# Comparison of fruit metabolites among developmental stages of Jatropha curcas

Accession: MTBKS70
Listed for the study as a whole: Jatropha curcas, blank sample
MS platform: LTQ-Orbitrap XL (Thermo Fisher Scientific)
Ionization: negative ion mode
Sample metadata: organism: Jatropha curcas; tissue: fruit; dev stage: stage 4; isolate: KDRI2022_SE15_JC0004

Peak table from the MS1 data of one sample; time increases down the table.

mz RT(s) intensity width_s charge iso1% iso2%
179.056 559 2.4e6 221 - - -
207.059 565 7.4e5 24 1 10 5
348.101 572 4.9e6 24 1 15 3
337.077 574 1.4e6 7 1 13 -
394.107 574 9.6e5 24 1 18 -
133.050 578 2.5e6 7 - - -
854.126 578 1.1e6 5 1 33 -
134.047 578 9.7e5 5 - - -
111.009 579 5.8e6 5 - - -
203.019 579 8.4e5 7 - - -
395.046 579 7.6e5 7 1 10 -
191.019 583 9.8e7 12 1 7 1
383.046 583 1.3e7 10 1 11 2
173.009 583 7.5e5 12 - - -
129.019 584 2.0e6 12 1 4 -
613.028 584 1.1e6 13 1 18 7
111.009 586 9.1e6 12 1 4 -
421.001 586 2.0e6 15 1 14 6
1021.344 586 1.2e6 15 1 38 15
160.061 600 8.9e5 16 1 6 -
128.035 601 3.2e6 7 1 6 -
133.014 603 1.7e6 37 - - -
162.953 607 9.4e5 26 - - -
133.050 607 9.1e5 26 1 5 -
128.035 608 4.0e6 12 1 5 -
384.092 612 2.1e6 11 1 12 -
162.953 617 1.0e6 27 - - -
204.087 623 7.8e5 12 1 7 -
128.035 630 3.7e6 9 1 4 -
225.061 646 5.4e6 181 - - -
160.956 653 1.8e6 74 - - -
264.967 658 9.5e5 145 - - -
394.107 663 1.6e6 168 - - -
220.959 669 4.3e6 97 - - -
160.956 670 1.8e6 12 - - -
421.134 677 7.9e5 12 1 19 -
289.067 699 1.9e6 9 1 9 -
243.061 699 1.2e6 9 1 8 -
117.019 699 1.1e6 5 - - -
323.097 702 8.5e5 11 1 11 -
117.019 706 5.4e6 9 - - -
117.019 711 7.6e6 7 1 4 1
466.127 711 9.6e5 12 1 22 4
325.113 716 1.3e6 11 1 10 -
316.049 716 7.3e5 9 1 9 -
515.160 720 1.5e6 12 1 20 3
850.238 729 1.4e6 23 2 85 -
115.003 731 3.9e6 14 1 3 -
685.181 732 3.5e6 28 1 27 -
174.077 732 2.8e6 16 1 5 -
924.256 732 9.8e5 11 2 83 -
133.050 738 2.8e6 12 1 4 -
493.118 738 9.8e5 9 1 14 -
464.112 740 1.4e6 18 1 19 -
573.075 741 1.7e6 9 1 25 -
323.097 741 9.4e5 18 - - -
312.094 745 1.5e6 9 1 11 -
295.103 745 1.0e6 11 1 12 -
297.118 747 7.0e6 9 1 10 -
161.045 747 4.6e6 18 - - -
600.221 747 8.4e5 9 1 29 -
309.118 754 8.4e5 14 1 9 -
161.045 755 6.7e6 17 1 5 1
457.155 755 4.1e6 16 1 15 2
222.040 755 1.3e6 16 1 9 -
493.118 757 3.4e6 15 1 15 -
789.228 757 9.8e5 9 1 30 10
554.113 757 7.7e5 9 1 25 -
331.066 764 3.4e7 15 1 14 1
663.139 764 9.7e6 7 1 25 5
297.118 764 5.3e6 10 1 11 2
680.175 764 2.8e6 13 1 29 6
551.035 764 1.2e6 13 1 23 63
367.043 764 1.1e6 12 1 12 27
265.092 771 4.1e6 9 1 9 1
220.959 774 4.2e6 155 - - -
600.221 776 7.4e5 9 1 29 -
179.056 781 2.4e6 128 - - -
295.103 788 3.9e6 11 1 11 -
536.111 790 1.1e6 12 1 17 8
309.118 790 9.3e5 12 1 13 -
350.087 792 1.7e6 12 1 15 -
325.113 794 5.8e6 9 1 11 1
628.216 794 8.3e5 9 1 27 -
331.066 797 3.1e6 10 1 11 -
244.986 799 1.0e7 16 1 4 -
490.979 799 9.1e6 16 1 11 8
411.023 799 2.4e6 16 1 12 3
241.002 799 1.5e6 16 1 7 -
169.014 799 1.4e6 16 1 6 -
245.984 799 1.0e6 16 - - -
245.488 804 1.6e6 16 - - -
160.956 811 1.8e6 149 - - -
717.206 816 7.5e5 12 1 34 -
368.097 818 7.0e6 12 1 17 1
347.097 830 7.5e5 11 - - -
160.956 832 1.9e6 54 - - -
570.067 839 8.3e5 83 - - -
323.134 844 2.4e6 9 1 10 -
567.191 844 8.1e5 9 1 25 -
243.050 848 1.6e7 11 1 10 1
487.108 848 7.7e6 9 1 19 2
592.159 848 3.3e6 11 1 24 4
463.019 848 1.0e6 11 1 18 55
343.066 850 3.7e6 11 1 13 -
587.123 850 1.8e6 9 1 26 6
169.014 855 6.0e6 5 1 8 1
347.097 857 1.1e6 9 - - -
518.122 857 1.1e6 9 1 24 -
169.014 859 7.9e6 7 1 6 1
411.022 865 2.8e7 10 1 13 4
659.181 872 1.1e6 9 1 30 -
613.175 872 1.1e6 9 1 27 -
229.071 874 4.9e6 10 1 8 1
197.045 874 1.4e6 10 1 10 -
487.108 876 1.5e6 9 1 20 4
317.033 876 7.8e5 11 1 16 -
345.082 879 2.2e6 9 1 15 -
380.155 879 1.5e6 7 1 14 -
499.144 881 9.2e5 11 1 22 -
227.055 881 7.5e5 11 1 11 -
361.113 883 1.3e6 9 1 17 -
160.956 886 1.9e6 35 - - -
1011.253 886 1.2e6 11 1 52 21
220.959 893 4.3e6 267 - - -
197.045 893 1.6e6 9 1 8 -
344.098 897 7.5e5 9 1 16 -
567.211 904 2.9e6 10 1 24 4
438.071 904 1.6e6 10 1 17 63
345.118 904 7.3e5 9 1 13 -
218.103 906 2.0e7 10 1 9 1
437.213 906 7.7e6 9 1 16 1
146.082 906 9.4e5 9 - - -
309.118 907 7.3e5 9 1 13 -
195.029 911 2.5e6 7 1 8 -
279.108 911 7.4e5 10 1 13 -
331.066 914 3.6e6 9 1 11 -
727.191 920 4.0e6 11 1 29 6
179.056 921 2.1e6 44 - - -
697.210 921 1.3e6 191 - - -
568.070 921 1.2e6 195 1 25 -
162.953 923 1.2e6 84 - - -
131.035 925 1.6e6 5 - - -
345.118 925 1.2e6 7 1 12 -
261.007 925 7.2e5 11 1 10 -
377.108 927 1.3e6 9 1 15 -
131.035 928 4.1e6 9 - - -
197.045 936 3.5e6 11 1 7 -
153.055 936 9.5e5 11 1 6 -
375.092 941 1.1e6 9 1 12 -
348.101 953 6.7e6 513 - - -
160.956 955 2.0e6 193 1 6 -
1145.683 955 7.4e5 339 1 67 -
875.324 957 1.0e6 513 - - -
440.927 957 7.7e5 136 1 20 -
349.105 959 1.0e6 515 1 8 -
395.155 959 9.4e5 9 1 16 -
179.056 962 2.2e6 67 - - -
508.178 964 8.9e5 12 1 17 -
351.129 971 1.5e6 9 1 12 -
597.181 973 9.8e5 9 1 30 -
643.186 973 7.3e5 9 1 23 -
299.076 974 8.7e6 9 1 13 1
648.185 974 9.2e5 9 1 30 5
395.155 979 1.8e7 9 1 18 1
791.317 979 2.3e6 7 1 33 8
744.263 979 1.4e6 9 1 33 8
431.131 979 9.9e5 9 1 16 26
615.123 979 8.1e5 9 1 24 56
458.150 979 7.5e5 9 1 12 -
483.076 983 1.4e6 10 1 22 4
472.157 983 1.2e6 9 1 17 -
659.181 983 9.9e5 9 1 30 -
184.061 990 1.1e6 9 1 6 -
206.045 997 8.2e6 11 - - -
555.154 997 1.5e6 11 1 26 -
413.098 997 1.4e6 7 1 21 -
252.051 997 7.4e5 11 1 12 -
983.062 1000 3.2e6 12 1 40 12
353.087 1002 7.4e6 11 1 16 -
578.152 1009 1.3e6 11 2 69 -
1157.311 1009 7.3e5 11 1 66 26
162.953 1013 1.1e6 7 - - -
868.241 1020 1.3e6 9 2 84 -
625.103 1020 1.1e6 9 1 28 -
243.050 1022 2.5e6 9 1 9 -
651.180 1022 1.4e6 9 2 56 -
489.196 1022 9.0e5 9 1 25 -
1011.253 1025 1.5e6 9 1 53 17
198.077 1027 4.0e6 9 1 7 -
597.144 1027 1.4e6 12 1 26 6
244.082 1027 7.5e5 9 1 11 -
395.155 1029 8.7e6 7 1 14 1
162.953 1030 1.2e6 51 - - -
407.171 1032 4.5e6 7 1 20 2
203.082 1032 4.0e6 7 1 9 -
207.059 1032 1.4e6 339 - - -
249.087 1032 1.4e6 9 1 10 -
645.129 1036 9.7e5 7 1 24 -
483.076 1037 4.7e6 9 1 18 2
